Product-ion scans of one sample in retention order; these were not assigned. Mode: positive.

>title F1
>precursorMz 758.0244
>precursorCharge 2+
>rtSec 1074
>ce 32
M/Z, intensity %
186.0780, 6
185.0767, 20
184.0736, 100
125.0000, 7

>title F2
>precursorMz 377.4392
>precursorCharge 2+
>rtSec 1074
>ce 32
M/Z, intensity %
358.9128, 19
356.4152, 34
349.9067, 59
349.4098, 100
340.4035, 41
316.9561, 20
298.9496, 18
296.9553, 35
278.9433, 33
260.9315, 25

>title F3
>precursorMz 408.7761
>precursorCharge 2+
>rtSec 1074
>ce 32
M/Z, intensity %
480.3351, 35
479.3318, 54
478.3283, 50
477.3181, 18
226.0380, 15
184.0749, 100
163.0133, 17
155.9628, 18
125.0015, 23
86.0967, 63

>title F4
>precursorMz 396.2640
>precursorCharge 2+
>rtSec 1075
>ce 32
M/Z, intensity %
496.2459, 6
380.7496, 15
371.7451, 51
371.2443, 28
370.7427, 18
294.1602, 12
293.1522, 18
259.0020, 11
184.0735, 100
86.0965, 13

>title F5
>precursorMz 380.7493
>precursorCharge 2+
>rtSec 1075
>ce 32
M/Z, intensity %
498.7543, 11
371.7447, 26
302.7526, 11
293.1498, 17
279.1010, 11
184.0740, 100
100.1120, 52
86.0965, 14
81.9574, 11
57.0699, 11

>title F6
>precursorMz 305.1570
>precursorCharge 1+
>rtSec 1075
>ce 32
M/Z, intensity %
305.1579, 100
290.9622, 16
234.8999, 9
220.8840, 55
219.8750, 14
218.8682, 44
203.8795, 11
202.8733, 38
201.8659, 15
67.9351, 15

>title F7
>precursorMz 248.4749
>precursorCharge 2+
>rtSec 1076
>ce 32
M/Z, intensity %
236.4562, 81
234.0298, 65
227.4537, 95
220.4424, 48
216.0174, 45
188.0230, 100
186.0066, 41
159.0667, 95
147.9901, 57
146.9748, 45

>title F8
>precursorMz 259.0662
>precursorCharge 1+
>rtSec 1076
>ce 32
M/Z, intensity %
245.0508, 100
227.0481, 7
219.8759, 17
218.8689, 16
215.0401, 96
201.8644, 9
201.0257, 7
197.0299, 13
185.0296, 27
167.0189, 10

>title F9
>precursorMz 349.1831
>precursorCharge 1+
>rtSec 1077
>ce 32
M/Z, intensity %
349.1828, 100
320.9596, 6
302.9462, 5
294.6755, 1
272.9823, 5
218.8930, 4
216.8730, 4
200.8779, 4
139.0153, 1
72.9370, 1

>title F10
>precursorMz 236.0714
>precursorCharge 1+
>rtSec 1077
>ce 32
M/Z, intensity %
207.9691, 23
189.9572, 17
176.0240, 30
175.9998, 26
174.0060, 81
125.9716, 32
108.9596, 21
107.9614, 100
106.9644, 17
83.9301, 18

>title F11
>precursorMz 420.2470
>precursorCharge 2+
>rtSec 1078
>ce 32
M/Z, intensity %
503.3331, 25
502.3296, 100
443.2577, 11
338.1662, 46
337.1672, 15
184.0737, 55
170.9957, 9
163.0151, 18
124.9995, 16
86.0965, 48

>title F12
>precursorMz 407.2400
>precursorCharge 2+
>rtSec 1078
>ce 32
M/Z, intensity %
479.3346, 23
478.3294, 100
476.3108, 15
419.2569, 11
336.1491, 33
184.0735, 49
163.0157, 18
155.9629, 11
125.0006, 16
86.0965, 48

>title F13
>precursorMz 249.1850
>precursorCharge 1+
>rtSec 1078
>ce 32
M/Z, intensity %
249.1862, 100
236.9591, 2
233.1535, 10
227.9515, 3
219.1415, 2
189.0088, 2
147.9909, 4
146.9738, 2
116.9856, 2
115.0759, 2

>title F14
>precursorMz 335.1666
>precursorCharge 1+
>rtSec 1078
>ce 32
M/Z, intensity %
335.1633, 100
333.1497, 27
331.1373, 7
321.2274, 4
303.2186, 4
303.1422, 5
288.9659, 3
237.0570, 4
218.8877, 3
185.0111, 3

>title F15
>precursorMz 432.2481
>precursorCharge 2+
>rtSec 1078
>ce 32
M/Z, intensity %
505.3458, 18
504.3446, 60
502.3278, 46
404.9211, 9
362.1617, 9
184.0734, 100
163.0150, 19
155.9619, 16
125.0002, 25
86.0964, 75

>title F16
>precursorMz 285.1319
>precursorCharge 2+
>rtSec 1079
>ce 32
M/Z, intensity %
288.8839, 41
240.1013, 36
228.8874, 47
218.8890, 81
216.8852, 65
214.9134, 36
200.8872, 35
184.0753, 37
156.9889, 100
80.9481, 39

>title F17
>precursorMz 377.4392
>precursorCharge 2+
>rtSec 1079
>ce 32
M/Z, intensity %
358.4124, 33
356.4146, 26
349.9064, 51
349.4081, 100
340.9036, 21
340.4034, 27
328.3986, 20
316.9605, 28
296.9524, 28
278.9427, 24

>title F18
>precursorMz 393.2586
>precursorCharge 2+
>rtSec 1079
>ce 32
M/Z, intensity %
384.7517, 48
384.2549, 11
383.7535, 19
318.1731, 5
264.2686, 7
262.2543, 6
259.0012, 8
184.0735, 100
124.9994, 5
86.0964, 14

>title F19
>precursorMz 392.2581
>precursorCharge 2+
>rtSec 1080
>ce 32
M/Z, intensity %
392.2524, 8
383.7551, 37
383.2536, 100
382.7564, 14
264.2683, 5
262.2528, 13
256.0034, 30
250.6152, 6
184.0736, 45
86.0965, 10

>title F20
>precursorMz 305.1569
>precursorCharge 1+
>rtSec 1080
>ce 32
M/Z, intensity %
305.1578, 100
290.9624, 16
234.8995, 10
220.8838, 57
219.8745, 16
218.8682, 45
203.8791, 11
202.8731, 36
201.8655, 17
67.9350, 12

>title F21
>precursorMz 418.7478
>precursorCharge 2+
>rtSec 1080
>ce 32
M/Z, intensity %
502.3304, 86
335.1664, 100
334.1700, 26
333.1517, 31
184.0739, 27
163.0150, 19
152.0783, 38
151.0751, 53
149.0233, 15
86.0966, 49

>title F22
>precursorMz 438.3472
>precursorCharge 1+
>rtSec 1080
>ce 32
M/Z, intensity %
438.3484, 100
302.7971, 1
219.8767, 1
184.0731, 1
172.0502, 8
171.0075, 1

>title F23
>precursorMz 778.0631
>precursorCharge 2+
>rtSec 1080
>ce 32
M/Z, intensity %
804.5518, 14
751.5739, 16
719.4630, 73
692.4979, 15
621.4882, 10
595.4703, 100
573.4885, 20
568.5069, 16
184.0734, 11
146.9819, 84

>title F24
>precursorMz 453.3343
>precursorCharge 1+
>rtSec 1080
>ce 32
M/Z, intensity %
453.3355, 40
187.0367, 100

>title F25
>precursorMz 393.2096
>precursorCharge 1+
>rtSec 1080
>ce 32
M/Z, intensity %
393.2064, 17
384.7525, 38
384.2567, 7
383.7550, 15
264.2689, 6
262.2546, 6
259.0008, 9
184.0736, 100
125.0005, 8
86.0965, 20

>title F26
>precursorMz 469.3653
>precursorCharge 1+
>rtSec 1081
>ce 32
M/Z, intensity %
469.3646, 100
455.8902, 2
451.3566, 8
439.3531, 12
438.3470, 12
407.8346, 2
329.1689, 2
203.8797, 4
203.0682, 13
202.8726, 2

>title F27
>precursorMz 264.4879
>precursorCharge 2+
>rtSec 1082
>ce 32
M/Z, intensity %
289.9188, 13
243.4648, 18
236.9567, 13
236.4566, 46
234.9616, 17
234.4590, 43
227.9517, 38
227.4517, 100
220.4439, 23
146.9740, 20

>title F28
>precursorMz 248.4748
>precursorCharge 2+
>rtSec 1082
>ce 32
M/Z, intensity %
236.4578, 63
233.1531, 42
227.9518, 44
227.4521, 100
220.4440, 56
188.0219, 75
186.0062, 45
159.0663, 78
147.9906, 48
146.9737, 39

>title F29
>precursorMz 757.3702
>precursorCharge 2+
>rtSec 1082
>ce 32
M/Z, intensity %
698.4707, 6
697.4692, 30
573.4765, 27
572.4734, 9
551.4947, 12
184.0735, 100
148.9863, 5
147.9854, 5
146.9819, 51
125.0000, 6

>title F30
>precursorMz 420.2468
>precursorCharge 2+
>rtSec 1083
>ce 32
M/Z, intensity %
504.3460, 17
502.3274, 46
479.3272, 11
478.3267, 51
338.1630, 23
190.0046, 11
184.0736, 100
163.0154, 24
125.0001, 19
86.0965, 65

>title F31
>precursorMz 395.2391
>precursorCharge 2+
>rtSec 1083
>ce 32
M/Z, intensity %
479.3350, 17
478.3289, 100
450.2974, 14
419.2564, 12
312.1493, 61
190.0046, 12
184.0733, 25
163.0154, 19
124.9998, 14
86.0966, 42

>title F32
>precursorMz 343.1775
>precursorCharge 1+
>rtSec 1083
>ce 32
M/Z, intensity %
311.1529, 24
309.1375, 9
284.2666, 37
283.2633, 100
203.0219, 14
199.0273, 12
189.0058, 28
185.0115, 19
174.9901, 15
170.9960, 13

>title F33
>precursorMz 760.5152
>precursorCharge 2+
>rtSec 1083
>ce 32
M/Z, intensity %
599.8919, 20
598.8911, 54
549.4908, 19
478.3287, 55
477.3206, 15
476.3141, 86
439.9161, 21
184.0735, 100
163.0153, 13
125.0001, 15

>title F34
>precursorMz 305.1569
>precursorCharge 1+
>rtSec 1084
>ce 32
M/Z, intensity %
305.1577, 100
290.9627, 16
234.8996, 10
220.8840, 62
219.8746, 18
218.8680, 49
203.8791, 13
202.8734, 40
201.8654, 17
67.9350, 14

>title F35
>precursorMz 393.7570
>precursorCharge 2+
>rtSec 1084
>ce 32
M/Z, intensity %
479.3318, 11
478.3300, 53
385.2514, 15
384.7524, 33
327.1627, 20
309.1503, 41
308.1517, 11
307.1353, 15
184.0734, 100
86.0966, 38

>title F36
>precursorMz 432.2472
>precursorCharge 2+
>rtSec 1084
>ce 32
M/Z, intensity %
479.3334, 21
478.3292, 100
419.2530, 11
386.1635, 7
189.0055, 7
184.0736, 50
163.0153, 20
155.9618, 9
125.0000, 17
86.0965, 46

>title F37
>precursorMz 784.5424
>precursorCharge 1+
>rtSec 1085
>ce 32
M/Z, intensity %
186.0779, 3
185.0767, 17
184.0735, 100
124.9999, 8
86.0964, 13

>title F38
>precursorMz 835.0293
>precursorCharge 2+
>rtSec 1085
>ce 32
M/Z, intensity %
623.5031, 16
551.3329, 32
550.3297, 100
497.2329, 10
496.2330, 13
479.3321, 20
478.3291, 77
184.0734, 63
163.0155, 17
125.0000, 17

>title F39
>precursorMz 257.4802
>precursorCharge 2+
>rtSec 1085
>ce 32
M/Z, intensity %
224.9884, 31
218.8815, 41
217.8811, 41
210.9720, 100
202.8834, 40
196.9563, 78
194.9768, 47
180.9621, 72
140.0684, 26
125.0271, 41

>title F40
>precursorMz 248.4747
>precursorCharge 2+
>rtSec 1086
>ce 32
M/Z, intensity %
236.4590, 37
234.0277, 35
227.9525, 37
227.4508, 100
220.4436, 42
189.0075, 36
188.0214, 80
159.0663, 56
147.9908, 32
146.9742, 40

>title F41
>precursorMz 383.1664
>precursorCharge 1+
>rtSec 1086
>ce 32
M/Z, intensity %
383.1663, 100
304.9429, 7
227.0503, 6
184.0753, 9
178.9800, 14
128.9627, 6
90.9482, 5
72.9373, 18
71.9294, 6
55.9351, 7

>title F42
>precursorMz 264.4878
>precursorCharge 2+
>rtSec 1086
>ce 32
M/Z, intensity %
289.9178, 16
243.4657, 19
236.9552, 15
236.4566, 44
234.9604, 17
234.4598, 44
227.9522, 38
227.4517, 100
220.4442, 24
146.9745, 20

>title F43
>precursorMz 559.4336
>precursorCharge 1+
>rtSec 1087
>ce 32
M/Z, intensity %
302.8117, 100
81.0706, 55
68.0783, 43

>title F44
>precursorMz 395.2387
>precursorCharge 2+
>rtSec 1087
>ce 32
M/Z, intensity %
478.3292, 59
476.3435, 14
379.2566, 35
378.7547, 50
312.1471, 24
302.8049, 17
259.0031, 22
184.0742, 100
163.0144, 14
86.0967, 36

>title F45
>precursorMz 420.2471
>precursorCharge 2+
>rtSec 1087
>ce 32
M/Z, intensity %
479.3323, 22
478.3290, 100
362.1666, 18
361.1650, 6
223.0246, 5
184.0735, 45
163.0157, 18
155.9617, 9
125.0000, 17
86.0965, 48

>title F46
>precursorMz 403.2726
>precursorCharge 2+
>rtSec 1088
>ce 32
M/Z, intensity %
479.3388, 19
478.3308, 74
378.7517, 35
378.2539, 22
377.7530, 15
328.2196, 33
327.2171, 100
184.0738, 91
125.0000, 13
86.0964, 38

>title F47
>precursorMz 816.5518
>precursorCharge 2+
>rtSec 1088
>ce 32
M/Z, intensity %
828.5538, 21
816.5454, 55
804.5500, 32
757.4785, 24
745.4651, 17
645.4846, 22
633.4882, 31
621.4866, 24
184.0735, 100
146.9818, 42

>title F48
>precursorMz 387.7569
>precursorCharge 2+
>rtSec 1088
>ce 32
M/Z, intensity %
699.9722, 57
302.7769, 100
296.9538, 58
184.0723, 90
134.1182, 58

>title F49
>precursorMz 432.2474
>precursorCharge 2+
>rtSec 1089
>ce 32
M/Z, intensity %
522.2206, 16
502.3259, 25
478.3320, 82
313.2726, 20
240.0976, 15
184.0731, 100
163.0166, 19
124.9999, 24
86.1067, 16
86.0970, 73

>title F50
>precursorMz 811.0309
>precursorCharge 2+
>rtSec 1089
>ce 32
M/Z, intensity %
599.5040, 11
527.3326, 23
526.3296, 100
496.2335, 15
479.3334, 13
478.3291, 64
184.0735, 36
181.0258, 9
163.0155, 11
125.0000, 15

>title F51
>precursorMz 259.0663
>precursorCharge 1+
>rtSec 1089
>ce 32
M/Z, intensity %
245.0508, 100
227.0437, 7
219.8763, 19
218.8679, 16
215.0403, 94
201.0255, 9
197.0298, 13
185.0296, 28
183.0155, 6
167.0199, 9

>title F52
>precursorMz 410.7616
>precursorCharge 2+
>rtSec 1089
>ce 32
M/Z, intensity %
479.3349, 12
478.3295, 60
419.2531, 5
344.2001, 17
343.1940, 100
313.2072, 4
184.0733, 6
163.0155, 8
125.0001, 6
86.0965, 18

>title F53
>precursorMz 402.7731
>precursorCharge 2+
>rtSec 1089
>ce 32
M/Z, intensity %
479.3298, 11
478.3288, 58
328.2166, 22
327.2166, 100
283.2657, 5
218.8687, 4
184.0733, 8
163.0155, 10
124.9999, 6
86.0965, 22

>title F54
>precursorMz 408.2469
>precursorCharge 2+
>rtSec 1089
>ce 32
M/Z, intensity %
502.3283, 15
479.3326, 22
478.3293, 100
338.1653, 41
337.1664, 16
189.0056, 13
184.0735, 31
163.0157, 21
125.0001, 16
86.0965, 47

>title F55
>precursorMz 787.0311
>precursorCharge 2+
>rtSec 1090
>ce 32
M/Z, intensity %
1071.7311, 9
575.5042, 18
503.3330, 21
502.3294, 100
496.2337, 15
479.3328, 11
478.3294, 60
184.0735, 21
163.0156, 13
125.0000, 11

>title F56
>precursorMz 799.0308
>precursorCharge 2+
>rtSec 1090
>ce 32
M/Z, intensity %
575.5042, 18
526.3298, 76
503.3332, 17
502.3291, 82
496.2317, 24
479.3332, 18
478.3293, 100
184.0735, 32
163.0156, 20
125.0000, 21

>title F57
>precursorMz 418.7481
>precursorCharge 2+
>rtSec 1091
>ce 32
M/Z, intensity %
479.3358, 19
478.3299, 100
360.1745, 11
359.1661, 79
358.1685, 20
357.1509, 6
290.6290, 7
163.0160, 37
125.0004, 24
86.0966, 39

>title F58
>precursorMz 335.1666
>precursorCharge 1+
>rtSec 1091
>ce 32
M/Z, intensity %
335.1667, 100
333.1510, 25
331.1350, 7
329.1211, 2
321.2272, 9
303.2164, 7
283.1145, 4
255.0687, 2
237.0582, 3
72.9370, 3

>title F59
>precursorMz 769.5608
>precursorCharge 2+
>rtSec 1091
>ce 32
M/Z, intensity %
781.5532, 6
780.5499, 23
758.5701, 13
721.4800, 11
597.4865, 13
502.3299, 15
478.3275, 6
184.0736, 100
146.9819, 14
125.0001, 7

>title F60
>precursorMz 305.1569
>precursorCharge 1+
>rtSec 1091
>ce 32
M/Z, intensity %
305.1573, 85
290.9633, 29
234.8978, 17
220.8837, 100
219.8742, 27
218.8683, 77
203.8799, 22
202.8738, 66
201.8661, 30
67.9352, 23

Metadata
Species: Homo sapiens
Acquired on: Thermo Q Exactive HF-X Orbitrap
Material: NIST SRM 1950 blood plasma
Run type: standard
Sample: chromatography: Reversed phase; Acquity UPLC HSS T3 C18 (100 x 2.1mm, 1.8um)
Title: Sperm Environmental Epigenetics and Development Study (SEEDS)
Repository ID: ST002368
